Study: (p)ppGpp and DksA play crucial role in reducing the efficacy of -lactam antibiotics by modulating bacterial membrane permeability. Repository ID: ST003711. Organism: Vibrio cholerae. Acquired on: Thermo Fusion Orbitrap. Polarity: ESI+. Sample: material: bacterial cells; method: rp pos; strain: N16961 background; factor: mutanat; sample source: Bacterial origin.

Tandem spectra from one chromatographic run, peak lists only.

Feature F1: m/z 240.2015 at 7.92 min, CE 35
    (240.2019 | 100)
    (194.4446 | 55)
    (151.8335 | 59)
    (111.1406 | 52)
    (107.5830 | 63)
    (93.5753 | 60)
    (83.7902 | 61)
    (66.6092 | 60)
    (51.6838 | 58)
    (50.1482 | 52)

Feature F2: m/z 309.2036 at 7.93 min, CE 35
    (309.2049 | 100)
    (278.7365 | 9)
    (165.2141 | 8)
    (107.9671 | 10)

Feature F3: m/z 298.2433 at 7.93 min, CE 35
    (298.2445 | 100)
    (290.8978 | 8)
    (176.8010 | 6)
    (150.0071 | 8)
    (149.9885 | 9)
    (149.9283 | 7)
    (124.0654 | 6)
    (113.0117 | 7)
    (76.0400 | 6)
    (57.9152 | 6)

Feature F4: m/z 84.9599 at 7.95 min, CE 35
    (75.8404 | 100)
    (62.8032 | 99)
    (53.5634 | 86)
    (51.7367 | 82)

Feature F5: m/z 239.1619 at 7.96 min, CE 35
    (239.1628 | 100)
    (199.9910 | 15)
    (164.9965 | 15)
    (128.9313 | 16)
    (81.0703 | 14)
    (73.0472 | 16)

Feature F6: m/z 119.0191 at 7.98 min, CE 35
    (114.1052 | 73)
    (87.0807 | 86)
    (59.0495 | 100)
    (53.9961 | 77)

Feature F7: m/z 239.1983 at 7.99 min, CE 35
    (239.1988 | 100)
    (131.8228 | 7)
    (101.0062 | 7)
    (52.9332 | 7)

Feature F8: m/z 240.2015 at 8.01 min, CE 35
    (240.2029 | 100)
    (126.7079 | 52)
    (122.7736 | 60)
    (107.2883 | 54)
    (93.3577 | 53)
    (70.0469 | 49)
    (68.8406 | 47)
    (68.2298 | 47)
    (63.8060 | 52)

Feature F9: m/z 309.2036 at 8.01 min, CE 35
    (309.2047 | 100)
    (228.2176 | 9)
    (146.1791 | 10)
    (80.9482 | 12)

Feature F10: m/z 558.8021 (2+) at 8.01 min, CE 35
    (1018.7062 | 21)
    (449.4469 | 19)
    (437.7457 | 23)
    (345.2136 | 38)
    (243.1348 | 34)
    (215.1403 | 32)
    (86.0969 | 100)
    (84.0810 | 24)
    (71.0651 | 19)
    (53.9434 | 19)

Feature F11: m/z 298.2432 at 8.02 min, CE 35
    (298.2448 | 100)
    (266.0534 | 7)
    (210.7960 | 7)
    (209.0172 | 8)
    (81.9609 | 7)
    (66.0177 | 6)

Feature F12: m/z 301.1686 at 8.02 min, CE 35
    (301.1689 | 100)
    (284.0949 | 48)
    (273.1747 | 84)
    (230.0077 | 54)
    (166.1677 | 49)
    (154.1447 | 45)
    (116.9920 | 48)
    (84.9600 | 98)
    (56.9649 | 79)

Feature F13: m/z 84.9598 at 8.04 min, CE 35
    (60.8881 | 100)

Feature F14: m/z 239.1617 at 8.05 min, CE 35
    (239.1627 | 100)
    (232.2226 | 23)
    (223.9987 | 22)
    (123.1170 | 20)
    (108.1356 | 25)
    (92.8771 | 20)
    (78.9781 | 24)
    (73.8858 | 19)
    (66.8851 | 20)

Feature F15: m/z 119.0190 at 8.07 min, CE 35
    (95.4987 | 81)
    (75.6232 | 92)
    (73.7540 | 82)
    (67.3548 | 100)
    (59.1578 | 71)

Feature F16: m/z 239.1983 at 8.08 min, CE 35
    (239.1989 | 100)
    (226.0313 | 8)
    (223.1846 | 8)
    (218.8481 | 8)
    (190.1074 | 7)
    (178.0654 | 8)
    (147.8325 | 8)
    (96.1304 | 7)
    (68.9261 | 8)

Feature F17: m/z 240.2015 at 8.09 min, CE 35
    (240.2019 | 100)
    (129.9341 | 77)
    (113.0928 | 85)
    (62.0004 | 66)

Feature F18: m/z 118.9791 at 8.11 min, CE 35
    (94.7696 | 86)
    (91.7656 | 91)
    (87.8529 | 78)
    (69.0702 | 100)
    (56.1406 | 85)
    (50.9945 | 92)
    (50.4962 | 74)

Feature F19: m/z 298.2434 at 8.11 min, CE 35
    (298.2446 | 100)
    (258.9593 | 7)
    (255.1011 | 7)
    (151.8238 | 8)
    (150.0024 | 9)
    (149.9943 | 12)
    (149.9757 | 11)
    (149.9681 | 6)
    (147.9890 | 6)
    (132.1607 | 7)

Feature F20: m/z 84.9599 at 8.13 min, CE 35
    (76.3234 | 99)
    (71.5465 | 100)
    (63.1618 | 88)
    (59.6716 | 79)

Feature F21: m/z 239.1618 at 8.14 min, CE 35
    (239.1627 | 100)
    (235.1945 | 15)
    (86.9272 | 15)
    (73.0472 | 17)
    (54.9819 | 14)
    (53.9768 | 20)

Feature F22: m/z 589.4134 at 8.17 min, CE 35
    (589.4150 | 100)
    (531.7332 | 3)
    (155.8442 | 3)
    (51.0744 | 2)

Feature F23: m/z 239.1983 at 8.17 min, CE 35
    (239.1989 | 100)
    (176.5616 | 7)
    (173.5344 | 20)
    (71.4305 | 6)
    (63.0896 | 7)
    (60.7188 | 6)
    (57.8680 | 7)
    (57.4540 | 6)
    (54.7868 | 7)
    (51.4887 | 6)

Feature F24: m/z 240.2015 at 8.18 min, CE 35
    (240.2023 | 100)
    (127.9074 | 35)
    (124.2345 | 36)
    (118.4452 | 34)
    (80.2246 | 36)
    (80.1720 | 32)
    (75.9791 | 34)
    (55.8680 | 38)

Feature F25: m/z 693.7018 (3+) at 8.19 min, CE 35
    (687.3714 | 19)
    (323.0665 | 15)
    (219.1344 | 34)
    (215.1399 | 16)
    (187.1441 | 15)
    (173.5354 | 52)
    (142.1224 | 16)
    (132.1022 | 36)
    (129.4457 | 15)
    (86.0969 | 100)

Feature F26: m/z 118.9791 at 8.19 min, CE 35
    (97.9964 | 48)
    (87.0807 | 84)
    (86.9806 | 54)
    (81.9794 | 57)
    (73.0983 | 50)
    (72.0811 | 100)

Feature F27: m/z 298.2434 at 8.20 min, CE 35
    (298.2447 | 100)
    (227.0211 | 6)
    (204.8240 | 6)
    (83.0255 | 6)

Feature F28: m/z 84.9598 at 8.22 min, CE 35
    (83.0067 | 98)
    (70.5483 | 100)

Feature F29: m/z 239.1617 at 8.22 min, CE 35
    (239.1631 | 100)
    (176.8302 | 24)
    (105.8876 | 24)
    (81.0703 | 24)
    (73.9196 | 23)
    (73.0680 | 27)
    (63.9701 | 27)
    (58.9022 | 26)

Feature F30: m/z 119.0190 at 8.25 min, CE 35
    (72.9622 | 87)
    (69.0703 | 90)
    (61.9164 | 100)

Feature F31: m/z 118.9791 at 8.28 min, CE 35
    (91.0546 | 100)
    (87.0855 | 72)
    (63.0830 | 72)

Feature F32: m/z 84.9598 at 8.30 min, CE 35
    (76.4075 | 88)
    (73.9607 | 97)
    (66.3274 | 95)
    (58.3871 | 84)
    (56.8583 | 100)
    (56.1719 | 100)
    (52.3368 | 94)

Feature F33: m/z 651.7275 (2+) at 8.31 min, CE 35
    (1151.6981 | 13)
    (511.6829 | 16)
    (456.1927 | 15)
    (213.0877 | 18)
    (173.5357 | 29)
    (150.0588 | 51)
    (133.0320 | 19)
    (104.0533 | 100)
    (61.0109 | 21)
    (56.0498 | 20)

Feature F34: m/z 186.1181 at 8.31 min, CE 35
    (186.1192 | 100)
    (178.9517 | 56)
    (171.0115 | 65)
    (147.1043 | 59)
    (119.1446 | 53)
    (85.8968 | 55)
    (51.9383 | 64)

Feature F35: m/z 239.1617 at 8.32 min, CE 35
    (239.1625 | 100)
    (149.9944 | 28)
    (149.9754 | 23)
    (112.8928 | 20)
    (105.8832 | 21)
    (80.9481 | 27)
    (73.0614 | 18)

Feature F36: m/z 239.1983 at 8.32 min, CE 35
    (239.1990 | 100)
    (207.8960 | 7)
    (174.8877 | 7)
    (164.8685 | 8)
    (157.2071 | 8)
    (98.0814 | 7)
    (60.9504 | 7)

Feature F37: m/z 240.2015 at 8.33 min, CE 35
    (240.2026 | 100)
    (61.0076 | 57)
    (60.0834 | 48)
    (56.0509 | 46)

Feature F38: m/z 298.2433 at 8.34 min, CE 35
    (298.2444 | 100)
    (277.1247 | 6)
    (204.7955 | 6)
    (192.0488 | 7)
    (60.9617 | 6)

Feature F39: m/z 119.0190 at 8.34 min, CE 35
    (110.0270 | 84)
    (77.5034 | 83)
    (74.3695 | 97)
    (68.7366 | 74)
    (68.1633 | 72)
    (65.1750 | 82)
    (61.0164 | 100)
    (52.0599 | 73)
    (51.7395 | 73)

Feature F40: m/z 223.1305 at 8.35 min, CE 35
    (223.1317 | 45)
    (209.0132 | 20)
    (191.1049 | 100)
    (149.0239 | 66)
    (145.0826 | 16)
    (80.9482 | 17)

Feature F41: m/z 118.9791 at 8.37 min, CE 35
    (109.0867 | 73)
    (94.3359 | 69)
    (93.9747 | 74)
    (86.6885 | 66)
    (80.1982 | 75)
    (72.0447 | 100)
    (64.7857 | 67)

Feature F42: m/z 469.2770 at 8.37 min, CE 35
    (469.2793 | 100)
    (247.8142 | 8)
    (149.9995 | 8)
    (149.9811 | 8)
    (149.9719 | 7)
    (96.0814 | 8)
    (89.0601 | 11)
    (51.0585 | 6)

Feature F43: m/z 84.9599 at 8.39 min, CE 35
    (74.1141 | 94)
    (62.2143 | 97)
    (56.8625 | 86)
    (51.1280 | 100)
    (51.0605 | 79)

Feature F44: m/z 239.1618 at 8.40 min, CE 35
    (239.1627 | 100)
    (105.9719 | 15)
    (95.0858 | 15)
    (83.9218 | 15)
    (61.0647 | 15)
    (60.9915 | 14)

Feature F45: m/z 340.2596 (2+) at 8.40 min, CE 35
    (453.3445 | 8)
    (340.2608 | 18)
    (331.7568 | 10)
    (331.2553 | 21)
    (322.2491 | 11)
    (209.1652 | 14)
    (173.5472 | 11)
    (149.9896 | 8)
    (114.0919 | 100)
    (96.0810 | 15)

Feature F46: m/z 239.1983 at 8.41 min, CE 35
    (239.1990 | 100)
    (219.8188 | 7)
    (179.0845 | 8)
    (79.0453 | 6)

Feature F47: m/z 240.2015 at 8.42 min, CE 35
    (240.2025 | 100)
    (170.2202 | 62)
    (108.9730 | 72)
    (81.9403 | 68)
    (59.9790 | 62)
    (54.0059 | 57)
    (50.9695 | 67)

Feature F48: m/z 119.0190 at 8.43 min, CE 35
    (87.9015 | 86)
    (84.8353 | 86)
    (71.0994 | 100)
    (59.5278 | 87)

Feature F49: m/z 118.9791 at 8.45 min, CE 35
    (91.0545 | 76)
    (73.0678 | 60)
    (69.0702 | 100)
    (69.0130 | 57)
    (53.9585 | 61)

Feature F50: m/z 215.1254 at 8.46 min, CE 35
    (215.1261 | 100)
    (127.1116 | 6)
    (125.1454 | 7)
    (95.0859 | 8)
    (81.0702 | 9)
    (57.0701 | 6)

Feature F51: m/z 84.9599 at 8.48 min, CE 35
    (67.5439 | 82)
    (61.8467 | 81)
    (61.0450 | 100)

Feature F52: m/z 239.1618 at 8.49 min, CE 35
    (239.1629 | 100)
    (144.0987 | 17)
    (127.0758 | 19)
    (124.1158 | 12)
    (113.0603 | 19)
    (111.0809 | 14)
    (107.0860 | 14)

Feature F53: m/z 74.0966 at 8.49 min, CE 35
    (74.0968 | 100)
    (70.7328 | 12)
    (68.1442 | 12)
    (53.8550 | 11)

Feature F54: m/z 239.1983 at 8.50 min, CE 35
    (239.1991 | 100)
    (193.0277 | 6)
    (190.0203 | 6)
    (189.9476 | 7)
    (127.0759 | 12)
    (113.0601 | 12)
    (81.0702 | 12)
    (79.0547 | 7)

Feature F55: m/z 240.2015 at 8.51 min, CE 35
    (240.2024 | 100)
    (176.9361 | 43)
    (161.3928 | 44)
    (77.8491 | 49)
    (74.5957 | 41)
    (71.5788 | 44)
    (66.0627 | 57)
    (62.5369 | 43)
    (55.3563 | 40)
    (51.1383 | 48)

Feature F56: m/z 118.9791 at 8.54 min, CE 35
    (112.8844 | 99)
    (108.6802 | 91)
    (98.6068 | 74)
    (94.3641 | 99)
    (88.1661 | 83)
    (87.0809 | 100)
    (72.0809 | 78)

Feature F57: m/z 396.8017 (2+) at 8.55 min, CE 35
    (658.7813 | 14)
    (643.3402 | 14)
    (396.8033 | 33)
    (387.7976 | 22)
    (381.4994 | 15)
    (322.2498 | 15)
    (209.1660 | 23)
    (183.1498 | 18)
    (114.0918 | 100)
    (77.1638 | 14)

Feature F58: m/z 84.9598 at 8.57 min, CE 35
    (72.9505 | 99)
    (63.7404 | 91)
    (58.2552 | 94)
    (57.7252 | 89)
    (56.2518 | 84)
    (55.1807 | 97)
    (53.9644 | 90)
    (51.3768 | 100)
    (51.2061 | 97)
    (50.2968 | 97)

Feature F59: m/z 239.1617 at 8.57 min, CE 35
    (239.1630 | 100)
    (169.9878 | 15)
    (169.1195 | 15)
    (133.1016 | 15)
    (105.0704 | 21)
    (98.0660 | 18)
    (81.0702 | 16)

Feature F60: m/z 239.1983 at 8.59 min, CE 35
    (239.1990 | 100)
    (161.1364 | 7)
    (156.0105 | 6)
    (132.1346 | 7)
    (81.0702 | 11)

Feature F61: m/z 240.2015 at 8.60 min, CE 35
    (240.2019 | 100)
    (139.0515 | 29)
    (84.9550 | 28)
    (67.9581 | 27)

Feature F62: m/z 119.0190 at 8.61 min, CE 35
    (105.0168 | 74)
    (82.7546 | 87)
    (69.6053 | 78)
    (69.0701 | 92)
    (65.7674 | 87)
    (63.6523 | 82)
    (63.0079 | 87)
    (62.3956 | 84)
    (58.2563 | 100)
    (56.4996 | 78)

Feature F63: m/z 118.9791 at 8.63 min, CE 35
    (73.0624 | 97)
    (67.6020 | 87)
    (61.1209 | 100)

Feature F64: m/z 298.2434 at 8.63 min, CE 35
    (298.2446 | 100)
    (289.9987 | 6)
    (167.0555 | 7)
    (109.9864 | 6)
    (90.8736 | 7)
    (65.9466 | 6)

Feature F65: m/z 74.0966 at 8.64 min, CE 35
    (74.0968 | 100)
    (67.1934 | 12)
    (65.1851 | 13)
    (58.4170 | 16)
    (57.7241 | 12)
    (53.2292 | 12)
    (52.9344 | 12)

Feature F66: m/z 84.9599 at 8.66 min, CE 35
    (73.8411 | 92)
    (62.0366 | 100)
    (59.4283 | 78)
    (56.7712 | 78)
    (53.8876 | 84)
    (53.2619 | 91)

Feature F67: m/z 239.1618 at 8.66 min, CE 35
    (239.1629 | 100)
    (192.0295 | 17)
    (136.1719 | 20)
    (107.0858 | 17)
    (95.0107 | 17)
    (64.0260 | 17)
    (53.9203 | 19)

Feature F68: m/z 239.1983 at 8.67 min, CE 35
    (239.1991 | 100)
    (189.0652 | 11)
    (185.1625 | 11)
    (173.0318 | 10)
    (96.9798 | 10)
    (82.0863 | 11)
    (71.0580 | 10)
    (51.9889 | 12)

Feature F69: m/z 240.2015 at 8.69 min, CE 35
    (173.5341 | 100)
    (146.1009 | 46)
    (117.4547 | 46)
    (114.6244 | 43)
    (98.4195 | 48)
    (93.4107 | 54)
    (79.8739 | 44)
    (63.1069 | 52)
    (58.5206 | 55)
    (54.0156 | 51)

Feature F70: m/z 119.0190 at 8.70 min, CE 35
    (83.5516 | 88)
    (80.0840 | 89)
    (75.8365 | 83)
    (65.6913 | 88)
    (63.4687 | 81)
    (62.3166 | 86)
    (54.6326 | 100)
    (51.2221 | 88)

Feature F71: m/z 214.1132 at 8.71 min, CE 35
    (214.1139 | 100)
    (141.0009 | 5)
    (118.1504 | 3)
    (112.8426 | 3)
    (95.0495 | 4)
    (77.0389 | 3)
    (65.0722 | 2)

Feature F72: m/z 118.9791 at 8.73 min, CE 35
    (87.0890 | 58)
    (86.9155 | 56)
    (69.0702 | 100)
    (60.9650 | 50)
    (51.0617 | 58)

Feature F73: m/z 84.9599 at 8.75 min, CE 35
    (63.1146 | 100)
    (58.9413 | 90)
    (57.3479 | 81)

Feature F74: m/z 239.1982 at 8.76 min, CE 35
    (239.1991 | 100)
    (226.7459 | 9)
    (141.0916 | 8)
    (123.0449 | 9)
    (119.0796 | 8)
    (115.9020 | 9)
    (109.1017 | 12)
    (107.0860 | 9)
    (95.0857 | 8)
    (52.0190 | 8)

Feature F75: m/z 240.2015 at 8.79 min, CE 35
    (240.2024 | 100)
    (134.0087 | 44)
    (66.0382 | 39)
    (51.0505 | 45)

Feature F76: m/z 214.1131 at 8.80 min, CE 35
    (214.1140 | 100)
    (189.0568 | 23)
    (158.0272 | 27)
    (141.0008 | 31)
    (118.0899 | 22)
    (105.0452 | 20)
    (64.9925 | 18)

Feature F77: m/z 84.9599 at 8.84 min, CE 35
    (75.4553 | 92)
    (72.9816 | 100)
    (71.2310 | 90)
    (68.3848 | 94)
    (65.8484 | 91)
    (63.8874 | 89)
    (54.9117 | 96)

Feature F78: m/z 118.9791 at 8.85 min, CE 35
    (114.8930 | 86)
    (94.0008 | 81)
    (69.0701 | 100)
    (67.8796 | 80)

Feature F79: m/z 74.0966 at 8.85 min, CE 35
    (74.0968 | 100)
    (51.3961 | 10)
    (50.0356 | 9)

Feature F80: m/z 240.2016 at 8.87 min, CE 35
    (240.2027 | 100)
    (180.5165 | 72)
    (172.0982 | 76)
    (119.5529 | 76)
    (115.7231 | 93)
    (108.6545 | 70)
    (99.5926 | 69)
    (88.6637 | 84)
    (85.2655 | 74)
    (72.7589 | 88)

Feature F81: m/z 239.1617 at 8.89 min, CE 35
    (239.1623 | 100)
    (197.9308 | 17)
    (194.1910 | 17)
    (193.1224 | 21)
    (189.0232 | 18)
    (162.1375 | 20)
    (123.0810 | 17)
    (123.0443 | 29)
    (80.9481 | 19)
    (57.0702 | 18)

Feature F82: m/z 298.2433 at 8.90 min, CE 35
    (298.2447 | 100)
    (294.8390 | 5)
    (237.0988 | 5)
    (233.1712 | 5)
    (119.0508 | 5)
    (119.0312 | 5)
    (92.9054 | 5)
    (80.9484 | 7)
    (73.0564 | 4)

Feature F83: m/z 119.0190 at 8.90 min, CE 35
    (107.1651 | 97)
    (78.6396 | 100)
    (61.2211 | 91)
    (59.4707 | 80)

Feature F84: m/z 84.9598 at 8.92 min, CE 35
    (76.1898 | 100)
    (56.0653 | 85)
    (55.0591 | 86)
    (53.9567 | 79)

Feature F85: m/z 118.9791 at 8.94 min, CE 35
    (99.3520 | 61)
    (96.9198 | 75)
    (91.5196 | 72)
    (72.0810 | 100)
    (71.4837 | 61)
    (69.3477 | 62)
    (58.9684 | 73)
    (56.7478 | 67)
    (52.6552 | 69)

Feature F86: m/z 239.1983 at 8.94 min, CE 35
    (239.1990 | 100)
    (167.1723 | 6)
    (147.1172 | 7)
    (121.9905 | 7)
    (93.0707 | 7)
    (69.1015 | 7)
    (69.0703 | 6)
    (67.0546 | 9)
    (56.0207 | 6)

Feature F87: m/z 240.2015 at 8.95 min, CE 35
    (240.2025 | 100)
    (209.0788 | 73)
    (169.9858 | 78)
    (150.1362 | 79)
    (78.0340 | 64)
    (75.1084 | 66)

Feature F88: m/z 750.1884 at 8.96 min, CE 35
    (750.1911 | 100)
    (531.1376 | 31)
    (513.1266 | 72)
    (495.1193 | 9)
    (487.1137 | 8)
    (456.0708 | 8)
    (356.2166 | 6)
    (345.8485 | 6)
    (135.9876 | 6)
    (54.9425 | 6)

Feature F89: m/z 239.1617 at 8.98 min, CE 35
    (239.1630 | 100)
    (167.0322 | 14)
    (152.9672 | 13)
    (123.0810 | 19)
    (123.0444 | 18)
    (95.0859 | 17)
    (81.0702 | 14)
    (67.0547 | 15)
    (57.0740 | 12)

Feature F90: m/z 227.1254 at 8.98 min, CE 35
    (227.1265 | 100)
    (162.9744 | 14)
    (93.0704 | 15)
    (85.9471 | 13)
    (84.9599 | 46)
    (83.0855 | 13)
    (69.0701 | 18)
    (67.0544 | 19)
    (57.0702 | 13)
    (55.0545 | 20)

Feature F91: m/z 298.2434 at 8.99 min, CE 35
    (298.2445 | 100)
    (265.9374 | 5)
    (165.1335 | 5)
    (117.0017 | 4)
    (88.0760 | 6)
    (65.0519 | 5)

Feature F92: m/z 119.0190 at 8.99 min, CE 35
    (74.6186 | 74)
    (67.2770 | 77)
    (64.0377 | 73)
    (60.3995 | 70)
    (59.1446 | 84)
    (56.3666 | 100)
    (50.7026 | 76)

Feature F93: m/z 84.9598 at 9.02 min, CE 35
    (59.4844 | 100)

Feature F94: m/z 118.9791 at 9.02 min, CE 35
    (114.9492 | 91)
    (111.0672 | 96)
    (108.0876 | 91)
    (92.9290 | 100)
    (91.0545 | 100)
    (53.9531 | 82)

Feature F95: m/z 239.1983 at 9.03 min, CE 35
    (239.1992 | 100)
    (217.8511 | 7)
    (170.0882 | 6)
    (105.0337 | 12)
    (91.0546 | 8)
    (68.9949 | 7)
    (63.9306 | 7)
    (58.0178 | 6)

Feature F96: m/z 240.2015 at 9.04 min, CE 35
    (240.2017 | 100)
    (112.0552 | 49)
    (93.9198 | 41)
    (57.0535 | 44)

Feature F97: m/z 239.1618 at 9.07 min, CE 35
    (239.1632 | 100)
    (204.1645 | 13)
    (105.0338 | 29)
    (61.9382 | 12)

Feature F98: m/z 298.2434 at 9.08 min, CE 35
    (298.2446 | 100)
    (129.9627 | 5)
    (61.0566 | 4)
    (59.9942 | 4)

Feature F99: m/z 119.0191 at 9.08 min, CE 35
    (82.6035 | 69)
    (76.4330 | 77)
    (72.0812 | 100)
    (64.2045 | 71)
    (61.0789 | 90)
    (56.2378 | 72)

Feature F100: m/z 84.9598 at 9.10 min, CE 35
    (68.1244 | 82)
    (61.1779 | 100)
    (53.9390 | 85)
    (53.4055 | 84)

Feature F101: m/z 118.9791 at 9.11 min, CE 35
    (116.6629 | 100)
    (114.7952 | 82)
    (96.7939 | 80)
    (86.8445 | 94)
    (69.3259 | 88)
    (59.3762 | 84)
    (53.7683 | 75)
    (51.8765 | 80)

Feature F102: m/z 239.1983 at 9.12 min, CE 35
    (239.1989 | 100)
    (206.1330 | 6)
    (137.0599 | 7)
    (123.0809 | 16)
    (121.1016 | 5)
    (95.0861 | 8)
    (81.0703 | 6)
    (69.0703 | 7)

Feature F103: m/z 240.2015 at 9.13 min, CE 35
    (240.2023 | 100)
    (227.1710 | 40)
    (153.1083 | 37)
    (131.0856 | 44)
    (129.0236 | 45)
    (56.9149 | 35)
    (56.9126 | 30)

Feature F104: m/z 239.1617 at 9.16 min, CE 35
    (239.1631 | 100)
    (137.0604 | 14)
    (123.0808 | 21)
    (74.9933 | 14)
    (72.0448 | 15)

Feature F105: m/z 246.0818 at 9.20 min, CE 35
    (227.1844 | 100)
    (216.1689 | 69)
    (155.9485 | 72)
    (111.0407 | 66)
    (64.8894 | 68)

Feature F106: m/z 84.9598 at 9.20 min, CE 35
    (77.0263 | 100)
    (77.0141 | 93)
    (72.9409 | 88)
    (70.0636 | 91)
    (53.9611 | 99)

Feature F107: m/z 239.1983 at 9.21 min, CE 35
    (239.1990 | 100)
    (128.1550 | 8)
    (109.1475 | 7)
    (109.1014 | 7)
    (68.9721 | 7)
    (67.0547 | 9)
    (56.0065 | 6)

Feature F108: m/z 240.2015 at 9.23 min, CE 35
    (240.2025 | 100)
    (157.5096 | 45)
    (147.7849 | 50)
    (135.8127 | 48)
    (134.2953 | 52)
    (86.3257 | 50)
    (84.2237 | 45)
    (70.5565 | 48)
    (67.6597 | 44)
    (57.4698 | 47)

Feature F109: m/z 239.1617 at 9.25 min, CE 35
    (239.1626 | 100)
    (212.2570 | 13)
    (175.9184 | 12)
    (137.0965 | 12)
    (123.0805 | 12)
    (80.9483 | 17)
    (66.9114 | 11)

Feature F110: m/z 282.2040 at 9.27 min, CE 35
    (282.2052 | 30)
    (250.1786 | 100)
    (134.0968 | 2)

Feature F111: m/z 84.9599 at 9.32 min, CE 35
    (65.0181 | 100)

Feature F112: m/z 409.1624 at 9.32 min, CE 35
    (409.1637 | 100)
    (289.1053 | 1)

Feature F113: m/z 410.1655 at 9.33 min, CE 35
    (410.1671 | 100)
    (307.7358 | 1)
    (279.1235 | 1)
    (218.9906 | 1)
    (136.1053 | 1)
    (113.1182 | 1)
    (58.0652 | 1)
    (55.9725 | 1)

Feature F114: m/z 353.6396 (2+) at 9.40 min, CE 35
    (570.2578 | 9)
    (353.6410 | 52)
    (286.1349 | 7)
    (285.6327 | 22)
    (277.1193 | 13)
    (233.0924 | 10)
    (192.0658 | 8)
    (141.1028 | 14)
    (138.0270 | 8)
    (137.0238 | 100)

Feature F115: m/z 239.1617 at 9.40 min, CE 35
    (239.1623 | 100)
    (216.8830 | 36)
    (180.9732 | 34)
    (132.0742 | 35)
    (125.8829 | 28)
    (119.0859 | 50)
    (69.9370 | 30)
    (61.9603 | 29)
    (57.0702 | 35)

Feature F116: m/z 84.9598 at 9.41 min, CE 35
    (79.3638 | 84)
    (78.9318 | 91)
    (78.6413 | 100)
    (55.8083 | 85)
    (53.4878 | 97)

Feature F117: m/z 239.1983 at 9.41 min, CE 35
    (239.1987 | 100)
    (129.0762 | 20)
    (121.0467 | 20)
    (98.9085 | 19)
    (58.0228 | 20)

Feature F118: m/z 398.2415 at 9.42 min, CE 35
    (398.2432 | 100)
